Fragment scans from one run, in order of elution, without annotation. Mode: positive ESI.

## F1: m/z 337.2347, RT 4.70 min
337.233 1000
303.327 137
91.055 67
217.082 62
235.158 62
288.232 57
318.131 54
95.110 53
325.707 53

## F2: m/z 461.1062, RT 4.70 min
207.071 1000
461.106 998
206.063 433
341.027 347
178.032 189
57.071 161
190.069 101
359.038 100
329.026 58
259.091 53

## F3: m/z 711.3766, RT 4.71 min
365.141 1000
383.154 253
347.130 180
229.053 123
218.124 119
59.050 64
303.329 61
151.133 44
115.075 44
406.164 38

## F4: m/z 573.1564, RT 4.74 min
573.155 1000
360.159 587
361.167 258
217.074 219
332.127 115
217.099 114
303.331 101
413.188 59
513.132 52
410.905 48

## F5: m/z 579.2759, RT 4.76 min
579.272 1000
241.006 214
175.148 191
147.117 175
69.070 169
217.195 167
119.086 163
297.054 138
163.148 134
161.133 125

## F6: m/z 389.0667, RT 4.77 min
57.071 1000
177.066 331
286.998 193
241.005 183
136.040 164
85.065 135
106.041 99
189.139 93
206.037 84
132.058 66

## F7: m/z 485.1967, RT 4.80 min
485.197 1000
202.123 734
365.118 424
231.162 317
188.107 272
57.071 98
309.055 87
219.096 80
219.073 71
335.071 63

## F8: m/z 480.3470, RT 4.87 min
480.347 1000
324.195 199
283.157 147
219.075 62
332.295 53
310.181 33
437.848 27
338.212 26
296.165 25
120.083 21

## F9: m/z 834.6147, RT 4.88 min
59.050 1000
103.076 428
303.339 119
597.699 52
704.949 50
416.705 50
195.129 50
89.059 49
379.947 45

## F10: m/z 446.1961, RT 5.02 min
431.172 1000
446.193 641
414.169 490
413.163 466
265.110 318
384.122 199
282.112 149
266.116 127
264.102 125
361.131 101

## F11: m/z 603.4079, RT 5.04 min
603.408 1000
561.361 86
360.157 64
303.341 50
303.307 40
361.168 38
67.044 37
563.221 34
441.459 32
72.054 32

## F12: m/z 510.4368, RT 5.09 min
74.097 1000
216.958 238
216.932 108
57.071 98
303.322 69
382.252 56
507.413 50
83.067 46
208.973 43
196.951 39

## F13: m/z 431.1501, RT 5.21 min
241.006 1000
311.072 771
160.112 406
57.071 268
219.068 204
206.037 203
148.076 193
232.089 116
184.113 116
299.072 111

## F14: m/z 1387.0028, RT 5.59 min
133.086 1000
217.124 272
117.091 223
217.150 125
303.340 117
484.158 60
262.146 53

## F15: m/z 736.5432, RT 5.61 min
74.097 1000
57.071 130
495.266 103
439.203 70
551.329 56
383.141 50
607.392 36
327.078 27

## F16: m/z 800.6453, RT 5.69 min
74.097 1000
219.080 128
219.056 115
57.071 112
303.326 62
606.170 60
415.435 57
164.083 54
429.315 54
154.184 53

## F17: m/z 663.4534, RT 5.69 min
495.266 1000
439.203 650
383.141 502
327.078 433
551.328 368
57.071 245
607.392 78
55.028 39
251.046 39
147.117 24

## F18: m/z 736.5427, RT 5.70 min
74.097 1000
57.071 137
495.266 109
439.203 65
551.329 58
383.140 36
607.389 35
327.078 25

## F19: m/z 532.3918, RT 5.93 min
74.097 1000
303.334 615
86.679 202
120.582 191
226.432 186
59.171 165
108.540 152

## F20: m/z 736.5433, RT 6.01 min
74.097 1000
57.071 129
495.267 121
551.327 89
439.203 68
607.392 59
383.141 45
663.451 26
327.078 25
303.327 22

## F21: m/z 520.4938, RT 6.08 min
74.097 1000
57.071 111
303.324 51
75.920 38

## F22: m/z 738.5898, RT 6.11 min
74.097 1000
217.125 306
75.100 109
303.342 90
57.071 85
59.050 54
281.091 45
533.810 43
299.804 42
156.027 41

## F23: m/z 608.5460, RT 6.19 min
74.097 1000
219.060 192
57.071 166
303.328 74
322.293 71
395.891 66
377.938 60
444.929 58
439.403 55
63.949 50

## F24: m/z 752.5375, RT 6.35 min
74.097 1000
57.071 158
219.133 150
711.384 70
437.190 53
303.322 51
59.050 48
511.261 46
380.348 43
170.978 41

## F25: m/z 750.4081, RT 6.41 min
709.380 1000
74.097 382
693.343 264
303.320 170

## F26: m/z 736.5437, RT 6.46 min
74.097 1000
57.071 133
495.264 109
439.204 81
551.327 68
383.141 51
607.392 31
327.080 24

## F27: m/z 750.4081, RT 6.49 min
709.381 1000
74.097 438
217.110 303
693.344 180
217.136 135
57.071 106
303.345 74
303.312 69
288.720 57
199.204 57

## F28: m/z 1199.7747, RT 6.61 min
1199.773 1000
219.174 396
921.582 102
219.056 45
203.144 24
899.602 19
219.198 19
303.323 18
461.453 14
264.845 13

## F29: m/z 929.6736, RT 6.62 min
929.672 1000
219.053 130
303.323 128
219.032 81
195.822 64
670.162 63
357.994 61
104.080 50

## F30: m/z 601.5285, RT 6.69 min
601.530 1000
219.052 146
569.501 108
328.709 42
557.504 37
589.999 37
104.085 34
72.998 31

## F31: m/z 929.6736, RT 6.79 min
929.673 1000
216.912 190
216.936 125
303.351 62
510.795 47
499.600 43
184.068 40
525.228 39
762.500 38
169.134 38

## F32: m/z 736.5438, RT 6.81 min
74.097 1000
57.071 143
495.267 101
439.203 93
551.327 62
383.140 52
607.387 45
327.079 37
303.341 26
219.059 24

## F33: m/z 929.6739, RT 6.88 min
929.670 1000
216.915 361
303.333 106
74.097 54
746.690 47
915.253 43
113.010 43

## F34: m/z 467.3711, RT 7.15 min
467.371 1000
219.060 258
303.330 98
239.153 72
73.886 65
178.784 62
149.995 58

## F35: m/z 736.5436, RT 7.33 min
74.097 1000
57.071 110
495.268 104
439.202 66
551.331 53
383.141 36
327.078 30
303.342 27
607.394 25

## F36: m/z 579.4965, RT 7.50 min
579.497 1000
217.755 138
217.046 117
217.009 63
405.704 58
217.088 57
266.776 53
53.921 52

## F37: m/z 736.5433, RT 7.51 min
74.097 1000
57.071 120
495.265 116
551.329 72
439.204 70
219.048 63
607.389 37
303.330 32
383.140 31
306.127 24

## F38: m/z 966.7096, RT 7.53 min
74.097 1000
218.858 161
218.884 157
303.331 87
325.363 72
915.874 69
495.206 68
226.992 65
782.972 63
136.961 63

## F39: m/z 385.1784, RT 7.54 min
385.178 1000
174.076 185
219.065 126
73.029 91
317.133 59
170.868 31
62.983 31
189.044 31
344.137 30

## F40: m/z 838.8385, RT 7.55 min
226.951 1000
158.964 560
90.977 534
362.927 159
294.939 61
430.912 41
303.331 27

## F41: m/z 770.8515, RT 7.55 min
226.951 1000
90.977 738
158.964 644
362.926 102
294.940 39

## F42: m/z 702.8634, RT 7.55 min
226.951 1000
90.977 817
158.964 662
362.927 47
217.131 46
294.938 21

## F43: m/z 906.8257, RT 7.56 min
226.951 1000
158.964 484
90.977 449
362.926 218
430.914 78
294.939 53

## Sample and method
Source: Staphylococcus
Mass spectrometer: Q Exactive HF
Preparation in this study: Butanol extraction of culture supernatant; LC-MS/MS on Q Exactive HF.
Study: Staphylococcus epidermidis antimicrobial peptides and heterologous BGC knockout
